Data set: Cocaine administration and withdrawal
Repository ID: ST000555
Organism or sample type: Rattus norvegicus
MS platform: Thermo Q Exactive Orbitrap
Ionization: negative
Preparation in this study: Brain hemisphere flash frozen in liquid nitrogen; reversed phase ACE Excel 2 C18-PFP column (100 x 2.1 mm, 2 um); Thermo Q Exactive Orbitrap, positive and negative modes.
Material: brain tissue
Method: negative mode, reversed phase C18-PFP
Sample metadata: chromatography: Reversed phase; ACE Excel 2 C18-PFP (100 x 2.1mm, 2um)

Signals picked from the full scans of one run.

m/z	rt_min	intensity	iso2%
358.1	2.35	1.9e4	-
617.0	2.35	1.3e4	-
376.1	2.35	1.2e4	-
398.2	2.35	1.1e4	-
244.1	2.35	9.6e3	-
233.2	2.35	8.6e3	-
253.2	2.35	7.4e3	-
696.3	2.35	5.8e3	-
657.7	2.35	5.8e3	-
388.3	2.36	8.3e3	-
729.1	2.36	5.8e3	-
393.2	2.36	6.3e3	-
971.5	2.37	6.9e3	-
666.1	2.37	6.7e3	-
668.3	2.38	8.7e3	-
248.0	2.39	2.9e4	-
326.1	2.39	2.7e4	-
330.2	2.39	1.2e4	-
766.2	2.39	1.1e4	-
468.2	2.39	8.9e3	-
765.3	2.39	8.9e3	-
204.0	2.39	7.9e3	-
394.1	2.39	7.3e3	-
765.7	2.39	2.2e4	-
272.1	2.39	1.4e4	-
492.2	2.39	1.1e4	-
484.0	2.39	9.7e3	-
310.1	2.39	9.0e3	-
325.1	2.40	1.6e4	-
572.1	2.40	1.4e4	-
383.2	2.40	1.2e4	-
889.5	2.40	7.6e3	-
178.1	2.40	6.5e3	-
888.8	2.40	5.8e3	-
466.2	2.41	1.6e4	-
222.0	2.41	1.1e4	-
801.2	2.41	8.3e3	-
648.2	2.41	7.4e3	-
535.2	2.41	6.1e3	-
354.2	2.42	2.7e4	-
